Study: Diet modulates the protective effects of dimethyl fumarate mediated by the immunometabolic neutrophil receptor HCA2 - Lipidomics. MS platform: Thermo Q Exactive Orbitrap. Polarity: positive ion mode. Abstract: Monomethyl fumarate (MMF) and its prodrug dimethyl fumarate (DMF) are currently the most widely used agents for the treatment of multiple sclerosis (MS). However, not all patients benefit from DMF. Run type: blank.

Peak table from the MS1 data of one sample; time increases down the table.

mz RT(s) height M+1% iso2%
484.253 119 7.3e4 30 7
489.209 119 5.9e4 27 -
411.093 141 7.5e4 25 16
485.111 181 1.3e5 43 24
371.100 181 4.4e4 25 15
554.173 226 1.8e5 48 32
559.129 226 8.6e4 49 32
371.099 228 1.8e5 30 14
355.068 228 7.7e4 28 19
381.259 235 5.0e4 24 -
325.308 235 4.8e4 26 -
347.290 235 3.5e4 22 -
445.118 238 4.4e4 40 20
339.343 246 5.0e4 - -
339.324 247 4.2e4 24 -
338.340 254 2.2e5 - -
406.327 254 1.8e5 27 -
628.192 255 5.0e5 56 40
371.099 255 5.5e4 30 18
355.068 255 3.6e4 28 16
262.252 276 3.6e4 21 -
393.296 278 1.2e5 24 -
429.209 281 3.5e4 - -
702.212 291 6.1e5 64 48
707.168 291 3.5e4 63 53
441.297 330 7.6e4 31 5
776.232 332 6.2e5 71 59
850.252 385 7.4e5 78 70
469.329 396 8.0e4 30 -
924.270 445 7.5e5 93 83
536.165 481 3.1e5 48 32
1194.820 501 2.7e5 78 34
1215.749 501 2.2e5 89 40
1199.775 501 1.9e5 86 36
998.291 516 7.6e5 91 86
522.598 520 3.8e4 38 -
569.383 531 5.3e4 37 -
782.572 538 4.4e4 54 -
758.572 554 9.0e4 45 -
610.185 566 8.1e5 58 43
753.615 579 7.5e4 50 13
1072.307 596 6.9e5 102 97
607.390 600 3.6e5 43 9
495.265 600 4.7e4 41 -
663.453 601 2.3e6 45 11
685.434 601 1.4e6 47 11
680.479 601 3.2e5 50 12
701.408 601 2.6e5 43 15
708.511 601 2.4e5 50 13
722.501 601 1.6e5 59 20
551.328 601 1.1e5 35 11
726.461 601 7.9e4 45 12
1347.879 601 5.4e4 105 31
721.506 603 5.9e4 - -
553.424 603 3.6e4 - -
520.436 611 5.5e4 - -
848.274 634 3.8e4 73 61
823.514 635 2.5e5 55 16
861.470 635 3.8e4 55 30
845.496 636 4.4e5 52 16
490.426 642 4.1e4 35 -
473.400 646 6.2e4 34 -
760.586 647 5.0e4 55 13
684.204 649 1.2e6 66 49
1146.331 681 5.1e5 114 -
786.603 681 7.5e4 50 -
624.238 685 8.2e4 53 33
922.295 731 3.8e4 83 82
916.746 753 3.7e4 51 -
758.223 754 1.3e6 74 60
1220.350 771 3.7e5 118 -
698.258 800 6.9e4 68 49
1294.367 856 3.5e5 124 -
832.242 861 1.2e6 79 66
591.498 872 6.8e4 38 -
643.530 882 5.3e4 41 -
772.277 900 6.9e4 77 60
1071.336 909 3.8e4 95 63
1368.389 918 3.0e5 134 -
906.261 934 1.4e6 89 78
647.461 940 3.8e4 50 -
1442.408 963 2.2e5 138 -
1144.353 965 3.5e4 107 107
846.296 969 7.2e4 86 72
619.530 979 9.2e4 44 11
1310.220 982 4.1e4 68 44
980.281 988 1.7e6 97 89
1516.427 1001 2.1e5 142 -
920.316 1021 8.8e4 90 76
1590.442 1031 1.9e5 153 -
1054.300 1032 1.7e6 103 102
1664.464 1056 1.2e5 156 -
647.560 1059 9.0e4 43 11
994.334 1062 1.0e5 92 89
628.375 1066 1.7e5 44 11
913.749 1066 7.5e4 56 18
1128.319 1068 1.9e6 111 -
908.792 1068 5.6e4 63 -
1368.409 1073 3.5e4 66 -
1738.482 1079 1.0e5 158 -
737.577 1086 9.2e4 48 15
721.580 1087 2.2e5 45 11
699.598 1087 1.7e5 47 13
1068.353 1096 1.4e5 96 97
1202.338 1097 1.8e6 116 -
1812.497 1097 1.1e5 164 -
1243.363 1097 3.5e4 112 -
1886.519 1116 5.0e4 180 -
941.779 1122 6.0e4 68 23
1276.356 1123 1.4e6 123 -
1142.371 1123 1.4e5 104 108
717.602 1123 4.7e4 42 -
936.825 1123 4.5e4 - -
1961.539 1131 1.0e5 124 -
1960.537 1131 5.1e4 - -
743.618 1131 3.9e4 50 -
917.780 1135 3.7e4 53 -
769.634 1138 6.4e4 50 -
764.678 1138 4.3e4 56 -
795.650 1145 6.0e4 48 -
790.694 1145 4.1e4 54 -
1350.376 1146 1.1e6 133 -
1026.797 1146 5.1e4 148 -
757.633 1146 4.5e4 55 -
1217.391 1148 1.6e5 101 71
1216.390 1148 1.3e5 - -
447.904 1148 5.8e4 - -
2034.552 1148 4.1e4 183 -
896.800 1148 3.7e4 - -
921.754 1157 3.7e4 - -
778.694 1163 5.9e4 51 -
783.649 1165 8.2e4 51 -
1424.394 1167 9.7e5 139 -
1291.410 1168 1.8e5 104 80
1290.409 1168 1.3e5 - -
809.664 1169 5.3e4 61 -
804.710 1169 4.7e4 55 -
1100.817 1172 5.9e4 158 -
2183.592 1172 4.6e4 164 -
745.633 1175 8.8e4 58 20
740.678 1176 5.9e4 51 -
771.649 1182 2.0e5 50 -
766.693 1182 1.4e5 54 -
875.698 1183 5.2e4 - -
2257.613 1183 4.6e4 144 -
945.811 1183 3.6e4 69 -
1499.413 1184 1.2e6 123 103
1498.412 1184 8.1e5 - -
923.818 1184 4.3e4 - -
797.664 1185 3.4e5 58 -
1364.428 1185 1.4e5 129 -
885.674 1185 3.8e4 63 -
605.584 1185 3.5e4 - -
792.709 1187 2.6e5 52 -
871.740 1188 5.8e4 42 -
823.680 1190 2.0e5 60 -
818.725 1191 1.7e5 56 -
1175.336 1192 8.5e4 110 -
870.744 1192 4.6e4 - -
759.648 1196 9.8e4 56 -
754.693 1196 6.9e4 55 -
1572.431 1198 6.3e5 154 -
896.769 1198 1.9e5 64 -
617.568 1198 4.5e4 - -
901.727 1199 2.1e5 64 -
1439.447 1199 1.9e5 111 92
1438.446 1199 1.3e5 - -
785.664 1200 2.8e5 50 -
780.709 1200 2.0e5 51 -
1214.842 1200 6.0e4 - -
1211.845 1200 4.8e4 194 -
844.741 1202 5.1e4 55 -
849.696 1203 6.2e4 59 -
889.712 1203 4.0e4 60 -
884.755 1203 3.6e4 75 -
811.680 1207 3.4e5 54 -
806.724 1207 2.7e5 56 -
837.695 1209 1.5e5 59 -
1249.352 1209 1.0e5 110 -
1248.854 1209 3.9e4 - -
1646.449 1210 5.4e5 158 -
832.740 1210 1.3e5 61 -
1512.465 1210 1.3e5 137 -
1285.860 1214 5.3e4 166 -
773.663 1216 3.5e5 52 14
768.708 1216 2.8e5 51 16
608.878 1216 6.7e4 - -
495.441 1216 4.7e4 - -
950.803 1216 4.6e4 70 -
472.903 1216 4.2e4 - -
955.758 1216 4.1e4 88 -
898.772 1218 8.8e4 73 -
1005.824 1218 6.3e4 57 -
799.678 1219 7.7e5 55 -
794.723 1219 6.4e5 56 -
1586.482 1219 1.1e5 146 -
815.653 1219 5.5e4 64 -
1322.869 1219 4.9e4 - -
1720.466 1221 5.0e5 168 -
705.582 1221 1.9e5 43 13
700.627 1221 6.7e4 46 -
825.694 1222 9.3e5 60 -
820.739 1222 8.8e5 58 -
841.669 1222 7.1e4 50 -
521.456 1222 7.1e4 40 -
846.754 1225 3.5e5 - -
547.472 1225 4.8e4 - -
1359.877 1225 3.9e4 239 -
867.683 1225 3.5e4 - -
851.709 1226 3.9e5 58 -
894.808 1226 5.3e4 60 -
919.712 1226 3.8e4 - -
1794.483 1228 4.9e5 168 -
898.786 1228 4.4e5 55 -
903.740 1228 4.3e5 62 -
877.725 1228 2.7e5 61 -
1660.499 1228 1.2e5 155 -
1396.890 1228 6.1e4 150 -
872.770 1229 2.6e5 62 -
847.758 1229 2.0e5 - -
787.678 1231 4.3e5 57 15
782.723 1231 4.0e5 51 15
1435.397 1231 1.2e5 81 -
554.906 1231 5.2e4 - -
633.615 1232 4.1e4 - -
813.694 1233 7.4e5 59 -
808.738 1233 6.7e5 55 -
1735.521 1233 1.7e5 126 -
1734.518 1233 8.7e4 - -
509.456 1233 6.3e4 33 -
829.668 1233 5.7e4 41 -
1741.515 1233 4.5e4 - -
855.683 1233 3.8e4 - -
1869.502 1235 6.3e5 141 -
1868.501 1235 3.4e5 - -
1471.407 1235 8.2e4 142 -
535.472 1235 7.0e4 36 -
913.786 1235 4.6e4 61 -
839.709 1236 5.9e5 55 -
834.754 1236 5.5e5 59 -
645.599 1236 6.9e4 - -
860.770 1239 1.6e5 62 -
865.725 1239 1.6e5 66 -
1509.417 1239 1.0e5 107 57
1510.912 1239 7.7e4 - -
931.796 1239 3.5e4 - -
1809.538 1240 1.4e5 136 -
1808.537 1240 7.4e4 - -
1033.861 1240 5.5e4 68 -
1943.521 1241 5.5e5 142 -
1942.519 1241 2.8e5 - -
1545.424 1241 9.0e4 110 -
830.803 1243 4.0e4 - -
829.797 1243 3.9e4 - -
1882.555 1244 7.4e4 173 -
931.754 1244 5.9e4 53 -
1032.772 1244 3.9e4 - -
1110.791 1244 3.7e4 - -
744.852 1244 3.6e4 - -
801.693 1245 9.1e5 53 18
796.738 1245 8.9e5 51 15
1582.434 1245 7.3e4 126 -
817.669 1245 6.5e4 43 -
952.807 1245 3.5e4 - -
827.709 1246 1.5e6 56 -
2016.539 1246 2.5e5 191 -
920.844 1246 1.0e5 - -
843.684 1246 7.9e4 67 -
895.713 1246 5.0e4 - -
822.754 1248 1.5e6 57 -
848.769 1248 1.2e6 57 -
853.724 1248 1.1e6 59 -
900.801 1248 9.6e5 62 -
905.756 1248 8.6e5 61 -
549.487 1248 2.0e5 44 -
523.471 1248 2.0e5 37 -
575.502 1248 9.4e4 41 -
1619.942 1248 9.3e4 139 95
1622.442 1248 8.5e4 - -
926.799 1248 7.5e4 - -
921.728 1248 5.4e4 63 -
362.926 1248 4.0e4 - -
874.785 1250 8.3e5 59 -
879.740 1250 7.3e5 61 -
1657.951 1250 1.5e5 103 -
1957.576 1250 1.4e5 132 -
601.518 1250 9.2e4 37 -
906.827 1250 8.2e4 - -
540.890 1250 6.3e4 - -
922.842 1250 5.8e4 - -
1114.776 1250 4.0e4 - -
1192.795 1250 3.8e4 - -
927.800 1251 1.1e5 42 -
1659.449 1251 7.9e4 - -
869.700 1251 7.6e4 49 -
674.632 1251 4.2e4 - -
2031.595 1252 1.3e5 136 -
1696.461 1252 8.4e4 - -
2030.590 1252 5.6e4 - -
1693.462 1252 5.1e4 140 -
910.815 1254 6.5e4 - -
962.833 1254 3.5e4 - -
2166.577 1255 5.2e5 111 -
2164.576 1255 1.6e5 - -
2172.570 1255 1.4e5 66 -
831.683 1255 4.5e4 - -
857.699 1255 4.1e4 - -
595.509 1255 4.0e4 - -
810.753 1257 9.0e5 57 18
815.709 1257 7.7e5 58 16
537.487 1257 1.8e5 40 -
1767.976 1257 6.5e4 182 -
1042.803 1257 5.4e4 - -
1019.838 1257 3.5e4 - -
577.553 1257 3.5e4 - -
836.769 1258 8.7e5 54 -
841.724 1258 7.2e5 64 -
862.785 1258 4.4e5 61 -
563.502 1258 1.0e5 39 -
1804.987 1258 7.4e4 160 -
2104.608 1258 5.0e4 185 -
867.740 1259 3.5e5 59 -
888.801 1259 1.3e5 - -
2238.597 1259 1.3e5 203 -
1807.484 1259 9.4e4 - -
341.108 1259 5.6e4 - -
661.644 1259 4.3e4 - -
1842.497 1261 9.5e4 120 -
893.756 1261 8.7e4 71 -
959.826 1261 6.4e4 53 -
1845.495 1261 4.8e4 - -
995.789 1261 3.5e4 - -
2179.632 1262 8.0e4 191 -
1879.009 1262 6.1e4 167 -
2313.614 1263 2.5e5 159 -
2312.613 1263 1.0e5 - -
2253.645 1263 8.5e4 181 -
889.803 1263 8.1e4 - -
2186.615 1263 5.6e4 - -
521.490 1263 4.6e4 - -
1883.005 1263 4.4e4 - -
709.826 1263 3.5e4 - -
2387.632 1264 2.6e5 163 -
673.629 1264 7.3e4 - -
1916.014 1264 6.5e4 173 -
299.061 1264 4.5e4 - -
591.533 1264 4.2e4 - -
593.568 1264 4.1e4 - -
943.843 1264 4.1e4 - -
902.816 1266 3.8e6 65 21
907.771 1266 2.6e6 65 22
603.533 1266 5.0e5 44 -
661.668 1266 1.7e5 - -
633.636 1266 1.6e5 43 -
2331.658 1266 1.6e5 86 -
2328.661 1266 1.4e5 - -
1992.032 1266 1.3e5 86 -
923.743 1266 1.2e5 66 -
1956.024 1266 1.2e5 - -
954.832 1266 1.1e5 - -
823.513 1266 1.1e5 - -
2386.629 1266 8.7e4 - -
1953.523 1266 8.1e4 145 -
729.692 1266 7.8e4 - -
663.608 1266 5.5e4 53 -
924.828 1266 4.7e4 - -
859.818 1266 4.4e4 - -
445.119 1266 4.0e4 - -
617.620 1266 3.8e4 - -
810.612 1266 3.8e4 - -
649.631 1266 3.7e4 - -
876.800 1267 2.3e6 67 -
824.769 1267 1.8e6 55 17
881.755 1267 1.8e6 57 -
551.502 1267 4.7e5 45 8
577.518 1267 3.8e5 39 -
2028.543 1267 1.2e5 - -
1992.534 1267 1.1e5 - -
897.730 1267 9.4e4 72 -
701.660 1267 8.4e4 49 -
690.704 1267 8.1e4 - -
944.841 1267 6.5e4 - -
384.334 1267 6.4e4 - -
607.546 1267 5.9e4 - -
589.536 1267 4.9e4 - -
543.117 1267 4.2e4 - -
917.832 1267 4.0e4 - -
850.784 1268 1.7e6 58 -
829.724 1268 1.3e6 53 17
855.740 1268 1.2e6 54 -
2461.650 1268 1.9e5 204 -
2402.685 1268 1.4e5 84 -
2065.546 1268 1.1e5 80 -
2065.050 1268 9.9e4 132 109
871.713 1268 5.1e4 62 -
493.459 1268 4.9e4 - -
959.786 1268 3.9e4 - -
2535.670 1270 1.7e5 181 -
2476.705 1270 1.2e5 110 -
2102.562 1270 1.0e5 111 -
